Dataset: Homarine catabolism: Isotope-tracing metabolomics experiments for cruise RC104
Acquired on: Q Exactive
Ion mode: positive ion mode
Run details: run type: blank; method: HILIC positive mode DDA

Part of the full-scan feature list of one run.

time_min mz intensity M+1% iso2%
3.35 268.1469 1.4e4 - -
3.35 161.0807 5.3e3 - -
3.35 128.1434 4.7e3 - -
3.38 140.0211 5.0e3 - -
3.40 289.0115 3.1e4 - -
3.40 229.1990 1.0e4 - -
3.40 213.0938 6.2e3 - -
3.40 153.0505 5.8e3 - -
3.42 332.0713 3.4e4 14 96
3.42 336.3257 1.4e4 - -
3.42 213.1385 6.6e3 - -
3.45 162.1121 7.9e3 - -
3.45 328.1600 6.6e3 - -
3.45 334.0020 6.2e3 - -
3.45 147.0804 5.3e3 - -
3.48 304.0401 1.6e4 - -
3.48 436.3418 1.1e4 - -
3.48 220.1695 1.0e4 - -
3.48 254.1232 6.6e3 - -
3.48 181.1698 6.4e3 - -
3.50 287.0135 3.2e4 13 -
3.50 134.0812 2.3e4 - -
3.50 82.0657 2.0e4 - -
3.50 306.0380 1.6e4 - -
3.50 126.0549 5.7e3 - -
3.52 192.1229 2.3e4 - -
3.52 157.1699 1.2e4 - -
3.52 235.1287 9.9e3 - -
3.52 278.2023 6.7e3 - -
3.52 82.8654 5.3e3 - -
3.55 536.1651 1.1e4 - -
3.55 120.0558 6.3e3 - -
3.55 138.0913 5.3e3 - -
3.57 142.0975 2.5e4 - -
3.57 179.9701 1.7e4 - -
3.57 215.0889 1.0e4 - -
3.57 166.1074 9.2e3 - -
3.57 179.0636 6.7e3 - -
3.57 203.1065 5.1e3 - -
3.60 148.0967 1.6e4 - -
3.60 111.0394 6.3e3 - -
3.60 218.1538 5.6e3 - -
3.60 141.9545 5.5e3 - -
3.60 385.3614 5.4e3 - -
3.60 238.1800 4.9e3 - -
3.65 162.1121 5.9e3 - -
3.65 318.3001 5.4e3 - -
3.65 354.1755 4.8e3 - -
3.67 221.1365 8.7e3 - -
3.67 206.1903 6.3e3 - -
3.69 344.2986 5.5e3 - -
3.69 139.0735 4.7e3 - -
3.72 709.5146 6.6e3 - -
3.74 113.0712 1.4e4 - -
3.74 107.0858 7.5e3 - -
3.74 306.1809 6.9e3 - -
3.74 156.1495 4.7e3 - -
3.77 155.0338 2.1e4 - -
3.77 146.0600 9.7e3 - -
3.77 211.1692 6.3e3 - -
3.77 97.0652 5.5e3 - -
3.77 186.2216 4.9e3 - -
3.77 86.0799 4.8e3 - -
3.79 112.0508 2.3e4 - -
3.79 144.0655 1.9e4 - -
3.79 94.0404 7.1e3 - -
3.79 213.0944 6.0e3 - -
3.79 282.1545 5.0e3 - -
3.79 234.9176 4.8e3 - -
3.82 246.2427 5.3e3 - -
3.82 227.1388 5.2e3 - -
3.82 164.1070 5.2e3 - -
3.82 93.0344 4.9e3 - -
3.87 170.0923 1.7e4 - -
3.89 128.0707 2.7e4 - -
3.89 253.1279 1.2e4 - -
3.89 213.0733 9.1e3 - -
3.89 242.1578 6.4e3 - -
3.89 210.0583 5.3e3 - -
3.89 236.1491 5.1e3 - -
3.91 145.0971 3.6e4 - -
3.91 215.0882 9.2e3 - -
3.91 279.0449 5.4e3 - -
3.91 200.8627 5.3e3 - -
3.91 150.0267 5.0e3 - -
3.91 330.2636 4.9e3 - -
3.94 98.0604 1.3e4 - -
3.94 182.9698 1.0e4 - -
3.94 246.1698 6.6e3 - -
3.94 229.1182 6.5e3 - -
3.96 233.1858 3.8e4 - -
3.96 142.1226 2.6e4 - -
3.96 216.0201 5.6e3 - -
3.96 190.1549 5.3e3 - -
3.99 270.1545 2.1e4 - -
3.99 127.0503 1.6e4 - -
3.99 124.1122 1.2e4 - -
3.99 140.0469 7.8e3 - -
3.99 83.0469 7.4e3 - -
3.99 82.8654 6.7e3 - -
3.99 245.1494 5.7e3 - -
3.99 84.0671 5.6e3 - -
3.99 67.0298 4.8e3 - -
4.01 125.0962 7.8e3 - -
4.01 320.0536 7.1e3 - -
4.01 318.3000 5.4e3 - -
4.01 210.1102 4.8e3 - -
4.04 122.0368 8.3e3 - -
4.04 213.0938 6.8e3 - -
4.04 171.1208 6.5e3 - -
4.04 83.2570 6.2e3 - -
4.04 148.0344 6.0e3 - -
4.04 200.1281 5.9e3 - -
4.04 464.3004 5.6e3 - -
4.04 298.1493 5.3e3 - -
4.04 347.3053 5.1e3 - -
4.04 155.0814 4.8e3 - -
4.06 192.1747 1.4e4 - -
4.06 134.0713 7.3e3 - -
4.06 302.3050 6.5e3 - -
4.06 167.1066 6.0e3 - -
4.06 234.1891 5.7e3 - -
4.06 274.9958 5.7e3 - -
4.08 83.0657 2.0e4 - -
4.08 240.1441 1.0e4 - -
4.08 124.0951 8.6e3 - -
4.08 140.0469 8.0e3 - -
4.08 240.8841 6.6e3 - -
4.08 125.0823 5.6e3 - -
4.08 97.0652 4.8e3 - -
4.13 205.1070 1.4e4 - -
4.13 96.0641 8.8e3 - -
4.13 170.1287 7.9e3 - -
4.13 318.0557 7.9e3 - -
4.13 300.9976 7.0e3 - -
4.13 261.1433 6.8e3 - -
4.13 238.1800 5.9e3 - -
4.13 222.1123 5.3e3 - -
4.13 210.0583 4.8e3 - -
4.13 178.8808 4.8e3 - -
4.16 223.1175 2.6e4 - -
4.16 131.0815 7.6e3 - -
4.16 272.9979 6.1e3 - -
4.16 214.0697 5.3e3 - -
4.16 124.1032 5.0e3 - -
4.18 272.2581 6.1e3 - -
4.18 334.0019 5.8e3 - -
4.18 140.1433 5.2e3 - -
4.18 183.1015 5.0e3 - -
4.18 482.4045 4.8e3 - -
4.20 274.1758 7.9e3 - -
4.20 166.0644 5.8e3 - -
4.20 111.0668 5.8e3 - -
4.23 209.1019 1.9e4 - -
4.23 215.0886 9.7e3 - -
4.23 610.1835 8.5e3 - -
4.23 158.0964 8.2e3 - -
4.23 181.1627 6.4e3 - -
4.23 116.1265 5.9e3 - -
4.23 109.0844 5.8e3 - -
4.23 394.3523 5.3e3 - -
4.23 336.1649 4.8e3 - -
4.25 372.2489 8.8e3 - -
4.25 420.3314 7.8e3 - -
4.25 189.1233 6.4e3 - -
4.25 159.0303 5.2e3 - -
4.28 156.9541 1.3e4 - -
4.28 245.0953 7.1e3 - -
4.28 318.3000 6.5e3 - -
4.28 332.8618 6.4e3 - -
4.30 182.1651 6.2e3 - -
4.33 202.2165 8.9e3 - -
4.33 237.1959 6.5e3 - -
4.33 180.0300 5.7e3 - -
4.33 155.0814 5.6e3 - -
4.33 268.1541 5.6e3 - -
4.33 149.1163 4.9e3 - -
4.35 288.2894 1.1e4 - -
4.35 160.9013 5.7e3 - -
4.38 124.0394 2.7e4 - -
4.38 176.1069 6.5e3 - -
4.40 229.1909 7.0e3 - -
4.40 270.1333 6.6e3 - -
4.40 221.1364 5.7e3 - -
4.40 316.3207 5.7e3 - -
4.40 101.0349 4.9e3 - -
4.40 212.1645 4.7e3 - -
4.42 213.0943 6.9e3 - -
4.42 231.2510 6.0e3 - -
4.45 148.0966 7.8e3 - -
4.47 186.2216 6.1e3 - -
4.47 226.2106 5.4e3 - -
4.50 367.3316 8.1e3 - -
4.52 144.1383 1.8e4 - -
4.52 213.1233 5.4e3 - -
4.52 124.1032 5.2e3 - -
4.55 99.0557 3.1e4 - -
4.55 217.1070 1.4e4 - -
4.55 148.0967 1.1e4 - -
4.55 200.9804 5.3e3 - -
4.55 106.0654 4.7e3 - -
4.57 141.0883 3.3e4 - -
4.57 122.0714 9.0e3 - -
4.57 149.0709 8.5e3 - -
4.57 334.3101 6.9e3 - -
4.57 111.0394 6.6e3 - -
4.57 284.2945 5.4e3 - -
4.60 341.0363 5.8e3 - -
4.60 164.1070 5.1e3 - -
4.60 373.9945 5.1e3 - -
4.62 111.0668 5.5e3 - -
4.62 138.0719 4.9e3 - -
4.62 169.0332 4.8e3 - -
4.65 83.0562 2.0e4 - -
4.65 117.1024 1.7e4 - -
4.65 231.0851 6.4e3 - -
4.65 213.0940 6.0e3 - -
4.65 98.0798 5.5e3 - -
4.65 162.1488 5.1e3 - -
4.67 246.2426 5.9e3 - -
4.67 89.0796 5.0e3 - -
4.69 446.0724 5.7e3 - -
4.69 293.8956 4.9e3 - -
4.74 225.1959 6.9e3 - -
4.74 140.0818 6.4e3 - -
4.74 147.9836 5.4e3 - -
4.77 112.0620 2.1e4 - -
4.77 610.1834 6.7e3 - -
4.77 371.3629 5.2e3 - -
4.77 114.0552 5.2e3 - -
4.77 289.1755 4.9e3 - -
4.80 116.0902 1.3e4 - -
4.80 148.0967 1.2e4 - -
4.80 191.1026 1.0e4 - -
4.80 129.0659 6.6e3 - -
4.80 83.2571 5.5e3 - -
4.82 353.3524 5.7e3 - -
4.82 186.1125 5.6e3 - -
4.84 174.1852 7.0e3 - -
4.84 239.1486 5.6e3 - -
4.84 184.9855 5.2e3 - -
4.84 84.0671 4.9e3 - -
4.87 85.0402 4.8e3 - -
4.89 268.1039 9.8e3 - -
4.89 232.1542 8.8e3 - -
4.89 144.1019 5.2e3 - -
4.89 168.0689 5.0e3 - -
4.92 132.0557 7.5e3 - -
4.92 163.0964 7.3e3 - -
4.92 300.1650 6.4e3 - -
4.92 211.1692 5.3e3 - -
4.92 132.0656 4.8e3 - -
4.94 134.1176 1.1e4 - -
4.94 217.1069 9.5e3 - -
4.94 304.2843 7.7e3 - -
4.94 278.2112 7.6e3 - -
4.94 83.0750 5.3e3 - -
4.97 149.0921 1.1e4 - -
4.97 493.3267 8.1e3 - -
4.97 256.0587 8.0e3 - -
4.97 162.0219 5.3e3 - -
4.97 234.1335 5.0e3 - -
4.99 708.5110 1.0e4 44 -
4.99 475.2969 7.4e3 - -
4.99 252.1442 7.4e3 - -
4.99 138.0913 5.9e3 - -
4.99 235.1176 5.6e3 - -
4.99 154.0532 5.5e3 - -
5.02 240.1705 6.8e3 - -
5.02 167.1066 6.5e3 - -
5.02 232.9368 6.4e3 - -
5.02 394.3524 5.9e3 - -
5.04 120.1021 2.0e4 - -
5.04 142.1168 1.3e4 - -
5.04 163.9332 5.0e3 - -
5.04 128.0820 4.7e3 - -
5.06 213.0933 6.1e3 - -
5.09 171.0764 8.9e3 - -
5.09 137.0651 8.2e3 - -
5.09 231.2510 5.6e3 - -
5.09 148.0344 5.1e3 - -
5.11 162.0661 5.8e3 - -
5.14 148.0967 8.2e3 - -
5.14 67.0298 5.5e3 - -
5.16 96.0448 1.3e4 - -
5.16 316.2844 7.8e3 - -
5.16 179.1178 5.7e3 - -
5.19 246.2426 6.1e3 - -
5.19 206.1903 6.0e3 - -
5.19 284.2945 5.1e3 - -
5.19 162.0994 4.8e3 - -
5.22 146.0811 9.2e3 - -
5.24 373.9945 5.8e3 - -
5.24 332.2794 5.4e3 - -
5.24 334.0020 5.0e3 - -
5.26 148.0966 7.1e3 - -
5.29 137.9838 6.7e3 - -
5.31 347.3054 6.9e3 - -
5.31 245.1494 4.8e3 - -
5.34 115.0504 8.4e3 - -
5.34 258.1698 8.1e3 - -
5.34 125.0823 5.1e3 - -
5.36 156.1495 4.7e3 - -
5.39 176.1433 1.1e4 - -
5.39 221.1364 7.4e3 - -
5.39 228.1229 5.4e3 - -
5.39 124.1033 5.1e3 - -
5.39 82.0487 4.8e3 - -
5.44 399.3577 6.0e3 - -
5.46 156.1019 1.4e4 - -
5.46 450.2483 8.8e3 - -
5.46 219.1702 7.4e3 - -
5.46 203.1066 6.2e3 - -
5.46 73.0403 5.7e3 - -
5.49 126.0914 7.4e3 - -
5.49 296.0454 6.9e3 - -
5.49 226.2106 6.6e3 - -
5.49 268.1541 6.1e3 - -
5.51 520.3549 3.3e4 35 -
5.51 318.3001 6.6e3 - -
5.51 83.2571 6.1e3 - -
5.51 162.1106 5.0e3 - -
5.51 273.1265 4.9e3 - -
5.54 148.9933 3.7e4 - -
5.54 277.9217 2.7e4 - -
5.54 213.0944 7.3e3 - -
5.54 409.0510 6.0e3 - -
5.54 157.0284 5.6e3 - -
5.54 151.1229 5.0e3 - -
5.54 139.9146 4.8e3 - -
5.56 131.0427 2.5e4 - -
5.56 149.1284 7.2e3 - -
5.56 187.1262 5.9e3 - -
5.56 214.1800 5.7e3 - -
5.58 216.0201 1.9e4 - -
5.58 195.1227 1.6e4 - -
5.58 225.0293 1.0e4 - -
5.58 409.2258 1.0e4 - -
5.58 316.9716 7.2e3 - -
5.58 239.0960 6.8e3 - -
5.58 186.2216 6.7e3 - -
5.58 427.3891 6.2e3 - -
5.58 111.0807 5.6e3 - -
5.61 143.0815 1.2e4 - -
5.61 358.2333 1.0e4 - -
5.61 478.2796 8.2e3 - -
5.61 399.3941 7.0e3 - -
5.61 358.2010 5.9e3 - -
5.61 272.2945 5.3e3 - -
5.64 147.9310 2.9e4 - -
5.64 262.1647 9.1e3 - -
5.64 115.0698 7.5e3 - -
5.64 381.1945 6.7e3 - -
5.64 228.2069 6.3e3 - -
5.64 172.2058 5.2e3 - -
5.64 189.1233 5.1e3 - -
5.64 170.1539 4.9e3 - -
5.64 275.1170 4.8e3 - -
5.66 300.9976 2.3e4 - -
5.66 324.0735 1.6e4 - -
5.66 312.2294 1.3e4 - -
5.66 385.1465 1.2e4 - -
5.66 396.3944 8.1e3 - -
5.66 217.1585 7.8e3 - -
5.66 171.1378 7.1e3 - -
5.66 209.0519 5.1e3 - -
5.66 420.0056 5.1e3 - -
5.68 117.0660 1.7e4 - -
5.68 293.8956 1.5e4 - -
5.68 385.9751 1.1e4 - -
5.68 184.0029 6.9e3 - -
5.68 218.1539 5.2e3 - -
5.68 126.0527 5.0e3 - -
5.68 354.3363 4.8e3 - -
5.71 123.9408 3.2e4 - -
5.71 380.1912 3.1e4 - -
5.71 154.1185 1.9e4 - -
5.71 208.9183 1.8e4 - -
5.71 427.1079 9.3e3 - -
5.71 140.1069 7.0e3 - -
5.71 97.0652 5.2e3 - -
5.71 348.8357 4.9e3 - -
5.73 149.9307 2.5e4 - -
5.73 371.3265 1.2e4 - -
5.73 428.2753 1.2e4 - -
5.73 252.1440 7.2e3 - -
5.73 203.1066 5.3e3 - -
5.73 157.0971 4.7e3 - -
5.76 404.0319 1.5e4 - -
5.76 313.1754 1.1e4 - -
5.76 148.1331 8.0e3 - -
5.76 235.1176 5.7e3 - -
5.76 98.0604 5.4e3 - -
5.76 152.1069 4.9e3 - -
5.79 84.0579 3.7e4 - -
5.79 262.1719 9.2e3 - -
5.79 267.1717 5.4e3 - -
5.81 222.0872 8.1e3 - -
5.81 355.9377 7.0e3 - -
5.81 450.1836 5.8e3 - -
